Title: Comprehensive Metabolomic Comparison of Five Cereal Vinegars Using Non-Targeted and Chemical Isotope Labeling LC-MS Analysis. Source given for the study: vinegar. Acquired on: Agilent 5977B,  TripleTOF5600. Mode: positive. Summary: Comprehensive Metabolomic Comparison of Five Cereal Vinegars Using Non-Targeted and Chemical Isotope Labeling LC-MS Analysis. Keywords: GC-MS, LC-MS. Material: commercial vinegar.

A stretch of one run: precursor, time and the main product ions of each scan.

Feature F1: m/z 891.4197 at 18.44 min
# mass/charge	relative abundance
212.1034	51
240.0978	67
263.1414	70
341.1400	48
369.1418	516
516.1713	49
516.1930	265
516.2139	452
629.2955	999
891.4307	389

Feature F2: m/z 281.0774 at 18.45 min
# mass/charge	relative abundance
65.0384	51
73.0471	108
91.0569	60
115.0596	272
133.0988	73
149.0220	999
149.1044	309
150.0261	698
151.0269	583
177.1010	337
205.0120	91
248.9850	599
265.0248	721

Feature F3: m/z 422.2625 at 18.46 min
# mass/charge	relative abundance
79.0531	62
166.1158	45
196.0967	219
217.0544	128
263.1752	85
304.1117	121
309.1788	657
404.1669	70
404.2379	175
422.2634	999

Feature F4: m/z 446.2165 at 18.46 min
# mass/charge	relative abundance
86.1018	198
132.1051	328
167.0733	414
193.1152	396
211.0758	104
240.0980	331
263.1420	231
383.1376	279
401.1495	428
401.1690	999
405.0768	143
430.0933	296

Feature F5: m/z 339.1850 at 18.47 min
# mass/charge	relative abundance
69.0694	109
94.0281	51
97.0614	103
112.0426	83
180.0994	543
182.9954	106
208.0941	999
210.0550	76
321.2467	94

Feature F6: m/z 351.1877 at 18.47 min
# mass/charge	relative abundance
117.0723	89
120.0790	121
137.0922	64
175.0688	36
306.1566	48
333.1910	251
351.1883	999

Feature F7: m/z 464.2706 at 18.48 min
# mass/charge	relative abundance
252.1280	57
305.1745	63
314.1407	85
333.1859	44
351.1871	558
464.2710	999

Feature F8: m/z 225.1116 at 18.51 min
# mass/charge	relative abundance
66.0467	68
91.0537	94
94.0425	246
122.0352	303
137.0582	999
191.9940	48
192.9968	201
209.0260	179

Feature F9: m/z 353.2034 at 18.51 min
# mass/charge	relative abundance
317.1872	92
353.2067	999

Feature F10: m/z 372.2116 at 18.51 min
# mass/charge	relative abundance
73.0489	285
74.0511	133
84.0460	216
86.0947	143
132.1061	89
208.0247	112
223.9282	93
243.1305	297
248.9915	163
250.9687	220
251.9686	385
266.0229	118
266.9968	496
267.9977	999
281.0613	138
282.0500	268
355.1033	107
356.0726	311

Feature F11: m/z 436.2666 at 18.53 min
# mass/charge	relative abundance
67.0575	303
69.0711	132
81.0714	214
96.0463	207
109.1029	304
124.0418	999
149.0246	775
155.0844	263
177.1156	211
181.1264	142
183.0861	286
218.0379	78
253.1317	337

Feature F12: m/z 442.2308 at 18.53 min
# mass/charge	relative abundance
72.0818	161
116.0727	123
120.0797	42
152.1154	47
170.0532	99
186.0875	440
188.1032	208
230.0787	746
245.1793	238
283.1579	256
327.1584	206
329.1399	999
329.1589	207

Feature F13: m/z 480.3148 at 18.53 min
# mass/charge	relative abundance
67.0570	114
83.0911	73
95.0891	58
107.0835	62
109.1036	125
137.0954	117
155.1055	999
173.1141	302
177.1222	53
201.1196	57
219.1290	177
234.1578	229
277.2176	465
287.1503	725
295.2169	205
295.2358	137
313.2496	106
462.2454	129

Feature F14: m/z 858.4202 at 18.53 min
# mass/charge	relative abundance
195.0784	50
213.0920	44
241.0791	187
263.1382	437
342.1168	56
352.1239	56
370.1169	380
370.1346	127
455.1980	244
465.1978	91
483.2034	807
596.2635	331
596.2933	999
858.4224	666

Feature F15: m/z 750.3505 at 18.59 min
# mass/charge	relative abundance
70.0687	106
217.1197	79
217.1380	393
218.1407	236
231.1161	81
245.1233	230
245.1345	125
246.1205	199
246.1381	126
281.1188	291
378.1489	234
378.1768	712
379.1672	999
470.2387	116
491.2237	59
492.2674	237
617.3164	66
732.3154	108

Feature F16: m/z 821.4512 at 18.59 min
# mass/charge	relative abundance
217.1345	118
245.1305	49
273.1537	26
299.1660	46
313.1882	31
358.2064	26
412.2386	28
430.1975	33
430.2162	41
515.2979	74
543.2512	23
543.2834	96
577.3436	71
628.3842	30
656.3610	25
656.3830	30
818.8398	45
821.4584	999

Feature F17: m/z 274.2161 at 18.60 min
# mass/charge	relative abundance
77.0459	106
91.0489	230
127.0522	102
128.0683	136
141.0673	107
144.0794	217
145.1001	109
154.0816	112
156.0772	376
157.0060	151
160.1194	190
173.0523	119
181.0903	162
201.0409	999
201.0556	128
201.0611	192
228.1005	839
274.2164	623

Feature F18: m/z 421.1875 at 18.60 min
# mass/charge	relative abundance
125.0668	148
171.0752	519
215.1157	194
275.2020	439
357.1200	999
421.1867	814

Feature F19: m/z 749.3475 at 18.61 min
# mass/charge	relative abundance
217.1319	261
245.1238	155
281.1159	169
360.1615	51
372.1921	41
378.1651	999
491.2301	79
588.3071	69
616.3168	127
749.3413	268

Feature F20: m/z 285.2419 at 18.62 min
# mass/charge	relative abundance
55.0570	528
55.9391	53
63.0008	113
67.0585	350
91.0528	68
95.0874	347
97.0662	70
121.0287	391
128.0674	483
140.1468	84
153.9973	971
163.0442	999

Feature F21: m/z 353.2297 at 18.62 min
# mass/charge	relative abundance
105.0665	712
207.0269	999

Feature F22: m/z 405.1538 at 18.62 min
# mass/charge	relative abundance
167.0716	954
177.0836	178
181.0931	541
193.0808	186
195.0754	375
207.1066	579
292.1887	917
317.1556	717
347.1574	999
387.1743	791

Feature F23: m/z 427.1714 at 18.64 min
# mass/charge	relative abundance
86.0997	190
154.0780	127
283.1566	517
381.1567	999

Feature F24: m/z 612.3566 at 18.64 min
# mass/charge	relative abundance
155.1042	489
229.0624	233
255.1542	219
266.9927	224
267.9968	224
277.2225	171
281.0544	373
283.0438	432
287.1495	697
295.2184	265
313.2377	485
355.0682	323
357.0672	999
390.1207	203
400.9863	206
402.9721	516
402.9860	206
417.0495	979

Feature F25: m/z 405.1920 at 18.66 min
# mass/charge	relative abundance
95.0894	181
107.0540	384
115.0486	199
120.0858	203
163.0776	474
167.0684	960
177.0855	741
179.0648	745
181.0864	999
251.0980	294
262.0429	300

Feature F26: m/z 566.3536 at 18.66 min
# mass/charge	relative abundance
70.0653	200
86.1011	50
194.0714	81
229.1542	999
378.1044	60
435.2434	49

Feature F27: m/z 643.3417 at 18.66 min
# mass/charge	relative abundance
86.0984	55
120.0819	164
144.1010	502
167.0694	348
167.0894	116
173.0587	157
225.0874	45
240.0897	370
240.1099	93
343.0870	166
387.1422	147
387.1655	999
417.1559	610
463.1603	257
472.2503	454
500.2493	968
500.2723	134
521.1269	273

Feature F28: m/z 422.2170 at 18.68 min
# mass/charge	relative abundance
120.0780	50
137.0558	62
154.0736	132
163.0707	204
165.0651	59
167.0712	354
175.0854	60
177.0920	304
193.0820	74
196.0923	192
200.0951	65
221.1194	158
263.1813	99
309.1772	999
355.1650	57
377.1842	89
404.2333	245
405.2114	123

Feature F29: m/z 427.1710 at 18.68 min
# mass/charge	relative abundance
346.1667	99
427.1743	999

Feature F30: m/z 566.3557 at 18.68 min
# mass/charge	relative abundance
70.0676	300
86.0956	74
86.1017	44
183.1356	43
229.1522	999
318.1805	114
342.2314	118
378.0797	62
406.0869	64
435.2758	200
520.2123	73

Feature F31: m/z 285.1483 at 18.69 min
# mass/charge	relative abundance
69.0702	64
111.9869	118
121.0326	47
151.0772	42
153.9959	999
163.0417	55
171.0275	79
183.0239	296
197.0391	48
197.0595	48
221.0585	90
239.0866	200

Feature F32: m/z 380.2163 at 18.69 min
# mass/charge	relative abundance
68.9990	102
80.0487	219
86.0973	568
108.0463	763
118.9903	200
132.1018	141
136.0385	999
155.0501	229
169.0618	80
193.1362	978
194.0912	341
267.1198	400
362.2673	466
380.2169	239

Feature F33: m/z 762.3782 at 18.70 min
# mass/charge	relative abundance
120.0824	144
129.0669	54
240.0995	209
263.1392	999
359.1729	127
376.2260	60
387.1587	643
472.2391	85
472.2693	148
500.2440	837
597.3045	52
762.3740	589

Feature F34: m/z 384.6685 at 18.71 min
# mass/charge	relative abundance
103.0569	103
120.0805	558
200.1162	288
223.0416	608
298.1387	352
355.1998	384
384.6722	999

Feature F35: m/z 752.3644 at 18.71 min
# mass/charge	relative abundance
353.2025	52
364.2219	40
386.1947	14
398.1462	28
421.2230	43
490.2095	46
508.2294	47
508.2660	62
512.2909	47
605.3060	26
752.3539	999

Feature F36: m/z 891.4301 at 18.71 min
# mass/charge	relative abundance
101.0720	58
120.0789	58
241.0732	82
263.1385	188
369.1362	667
369.1549	142
442.1425	67
488.2102	233
516.2020	873
629.2838	999
629.3102	329
666.2071	54
666.2435	54
891.4199	441

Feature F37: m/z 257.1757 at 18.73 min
# mass/charge	relative abundance
55.0194	139
55.0576	278
57.0710	424
77.0446	329
93.0739	903
95.0909	548
113.9651	999
155.0571	699
162.0341	476
240.1593	870

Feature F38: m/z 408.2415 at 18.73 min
# mass/charge	relative abundance
67.0564	63
70.0758	130
77.0421	68
80.0576	69
96.0414	114
105.0730	159
149.0295	47
194.0980	54
249.1570	184
288.0854	132
295.1635	999
337.1454	71
373.2684	150
408.2464	940

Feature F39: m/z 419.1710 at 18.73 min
# mass/charge	relative abundance
71.0882	762
127.1524	97
137.0597	605
149.0143	210
149.0266	999
161.0601	437
174.0753	455
175.0715	342
242.1492	402
401.1382	518
401.1919	173
401.2965	173

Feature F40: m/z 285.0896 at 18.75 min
# mass/charge	relative abundance
67.0546	52
107.0840	65
111.9851	178
145.0916	76
153.9945	999
183.0197	228
183.0294	57
197.0377	89
239.0797	325

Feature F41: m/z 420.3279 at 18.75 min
# mass/charge	relative abundance
86.1070	46
95.0510	339
95.0916	193
109.0653	104
149.0233	999
150.0261	122
163.1038	190
177.1203	264
183.1080	201
229.1593	150
277.1804	83
286.0911	168
289.1319	84
303.1710	259
321.2378	533
339.2344	731
339.2566	639
402.2554	99

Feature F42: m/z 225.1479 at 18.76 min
# mass/charge	relative abundance
85.0645	86
118.9988	102
135.0057	136
137.0508	55
162.9425	150
166.9763	333
192.0136	97
192.9958	844
209.0320	999

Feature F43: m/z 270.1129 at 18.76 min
# mass/charge	relative abundance
51.0267	49
77.0404	400
91.0576	65
105.0341	585
120.0756	90
140.0517	402
167.0592	999
185.0803	56
224.0786	266

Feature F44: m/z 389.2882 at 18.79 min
# mass/charge	relative abundance
73.0507	234
74.0577	86
129.0579	226
149.0346	91
174.1317	197
183.1146	135
190.9970	172
207.0284	251
249.9900	118
266.9984	122
267.9847	163
268.0020	999
281.0351	125
333.2037	91
333.2226	205
356.0749	940
356.0979	141
372.1103	96

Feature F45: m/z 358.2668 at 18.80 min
# mass/charge	relative abundance
79.0558	262
91.0562	94
93.0697	190
96.0565	145
124.1293	55
129.0755	168
137.0585	748
152.0552	243
165.0570	126
177.0883	131
305.1694	258
341.0947	999
341.1153	272

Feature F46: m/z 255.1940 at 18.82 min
# mass/charge	relative abundance
126.0420	85
127.0531	278
128.0502	228
140.0509	50
152.0476	67
153.0526	135
154.0633	574
159.1192	127
164.0446	48
164.0537	65
179.0628	67
181.0742	999
209.0690	970
227.0791	95
237.0627	103

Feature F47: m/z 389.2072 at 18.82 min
# mass/charge	relative abundance
73.0537	109
101.0623	96
115.0533	102
141.0741	113
157.0627	159
161.0781	161
174.1297	377
223.9299	190
241.0273	197
248.9844	150
250.9686	151
251.9549	151
251.9632	999
267.0010	363
267.9980	936
282.0525	213
356.0530	180
356.0734	839

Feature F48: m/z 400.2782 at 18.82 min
# mass/charge	relative abundance
86.0961	611
86.1077	82
132.1052	253
145.1002	159
150.0616	54
199.1014	248
245.1770	999
268.0929	72
269.1789	289
302.1596	229
338.1465	81
382.1881	645

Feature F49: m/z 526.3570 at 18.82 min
# mass/charge	relative abundance
70.0673	102
86.0983	56
144.1014	999
197.1269	170
258.1252	156
282.0975	163
350.1723	182
481.2982	585
508.2743	164

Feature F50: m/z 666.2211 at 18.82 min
# mass/charge	relative abundance
247.0647	9
394.1087	11
401.1200	27
402.1155	23
426.1216	31
440.1356	115
441.1286	48
441.1490	115
441.1813	6
666.2200	999

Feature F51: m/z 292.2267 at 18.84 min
# mass/charge	relative abundance
106.0596	32
106.0672	131
163.1345	26
176.1423	136
274.2191	631
292.2243	999

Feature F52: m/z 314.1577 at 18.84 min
# mass/charge	relative abundance
101.0604	876
137.0615	999
179.0678	367
179.0829	86
199.0636	91
237.1061	248
248.9816	458
250.0840	51
314.1546	57

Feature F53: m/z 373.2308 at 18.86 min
# mass/charge	relative abundance
69.0718	119
73.0481	583
75.0510	107
86.0929	80
86.0975	80
135.0172	67
146.1159	92
148.0601	128
198.1471	81
250.9630	227
250.9806	333
252.9642	380
253.0891	121
266.9980	312
268.9766	63
268.9976	999
283.0518	305
357.0725	451

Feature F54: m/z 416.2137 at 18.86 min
# mass/charge	relative abundance
119.0797	608
120.0859	610
147.0463	225
170.0615	726
181.0562	999
195.1517	389

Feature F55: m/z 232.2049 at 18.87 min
# mass/charge	relative abundance
158.0929	236
159.1017	489
160.1028	134
160.1112	297
173.1220	124
174.1308	417
175.1344	264
186.1080	128
188.1331	64
214.1069	34
216.1752	415
217.1938	139
232.2036	999

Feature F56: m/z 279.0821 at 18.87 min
# mass/charge	relative abundance
93.0335	46
121.0284	91
149.0231	999
151.0545	45
201.0462	157
205.0749	320
233.0695	150

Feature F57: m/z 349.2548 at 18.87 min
# mass/charge	relative abundance
67.0587	77
91.0599	446
120.0800	999
131.0529	107
156.1030	351
166.0832	121
198.0970	263
295.2267	161

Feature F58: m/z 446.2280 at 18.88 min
# mass/charge	relative abundance
70.0700	282
140.0700	531
168.0581	58
168.0676	291
168.0880	233
179.0735	120
190.9919	248
253.1471	999
342.0451	249

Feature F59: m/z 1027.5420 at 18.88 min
# mass/charge	relative abundance
183.1484	102
338.1434	127
412.2662	77
423.2414	78
451.2219	268
564.2870	479
577.3244	136
577.3414	91
621.2961	94
660.3157	130
678.3495	623
749.3400	103
749.3776	414
749.4047	362
787.4400	601
862.4260	111
862.4651	999
1027.5393	943

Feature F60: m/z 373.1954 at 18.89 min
# mass/charge	relative abundance
73.0489	384
84.0452	65
86.0988	235
95.0513	123
130.0483	120
148.0555	205
160.1355	71
224.9395	127
250.9916	134
251.0065	67
252.9660	369
266.9842	126
267.0100	391
267.9982	196
268.9962	999
283.0426	438
357.0648	399
357.0832	146

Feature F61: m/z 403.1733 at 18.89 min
# mass/charge	relative abundance
111.0061	175
185.0726	113
385.0903	326
403.1721	999

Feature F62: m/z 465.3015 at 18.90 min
# mass/charge	relative abundance
69.0688	66
93.0752	308
233.0813	243
279.2206	399
279.2357	999
297.2402	550
351.1725	448
427.1204	494
447.1458	505

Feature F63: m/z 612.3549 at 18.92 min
# mass/charge	relative abundance
73.0477	194
221.0886	674
222.0877	225
223.0766	621
237.0701	116
268.9868	558
269.0154	372
283.0441	445
283.0547	254
355.0656	854
356.0635	998
357.0355	214
357.0530	357
357.0688	999
419.1010	619

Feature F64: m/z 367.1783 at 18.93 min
# mass/charge	relative abundance
120.0829	174
161.0978	134
181.0391	284
189.0954	73
195.0597	295
211.0609	999
225.0748	238
237.0691	326
251.0825	84
251.1020	251
254.1240	506
262.0807	171
331.1439	722
331.1667	96
349.1613	988
349.1789	296
349.2033	791

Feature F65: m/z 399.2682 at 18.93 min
# mass/charge	relative abundance
79.0526	65
111.0444	116
113.0766	104
115.0548	26
141.0739	116
239.1717	113
269.1023	80
269.2312	480
345.1637	113
363.1795	139
381.1704	190
381.2889	95
399.2627	999

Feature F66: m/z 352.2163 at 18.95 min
# mass/charge	relative abundance
147.1105	101
175.1089	55
203.0788	30
206.0591	120
218.0484	93
236.1346	96
306.0973	37
306.1195	37
352.2216	999

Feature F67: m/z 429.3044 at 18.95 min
# mass/charge	relative abundance
69.0723	141
70.0688	285
138.0937	400
160.1319	861
197.1269	956
383.1612	999

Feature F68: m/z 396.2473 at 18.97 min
# mass/charge	relative abundance
70.0670	44
72.0855	449
138.0910	404
140.1101	999
166.0863	102
195.1479	296
237.1496	163
237.1616	122
265.1582	172
361.2051	151
378.2323	103

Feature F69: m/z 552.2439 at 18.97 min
# mass/charge	relative abundance
167.0572	322
195.0555	450
195.0766	87
296.1004	999
324.0817	598
324.1023	337
437.1581	87
437.1834	260
534.2421	48
552.2444	927

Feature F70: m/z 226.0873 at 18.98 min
# mass/charge	relative abundance
71.9537	120
79.0544	126
93.0726	68
120.0589	155
137.0624	83
152.0676	175
153.0664	263
180.0766	999
193.9958	296
194.0091	148
198.0801	50
210.0334	694

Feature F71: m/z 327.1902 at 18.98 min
# mass/charge	relative abundance
69.0737	359
80.9758	592
98.9848	999
100.0451	453
135.0787	191
151.0632	657
152.0597	888
168.0532	533
168.0979	800
185.0948	224
210.0806	477
215.0247	664
223.0500	430
233.0221	188
233.0404	251
251.0457	717
269.1553	304
283.1805	208

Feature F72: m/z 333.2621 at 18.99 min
# mass/charge	relative abundance
55.0555	259
67.0582	429
81.0740	707
91.0534	999
95.0861	851
147.1182	212
159.1254	220
169.0637	227
181.0509	704
187.1433	955

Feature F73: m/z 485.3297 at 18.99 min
# mass/charge	relative abundance
72.0825	212
86.0975	155
185.1658	227
255.1604	266
255.1699	999
275.1974	277
276.1640	416
353.2410	157
421.1535	171
421.1839	342

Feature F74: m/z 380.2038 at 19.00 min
# mass/charge	relative abundance
86.0920	109
108.0457	73
136.0392	82
214.9843	69
267.1205	999
362.1878	224
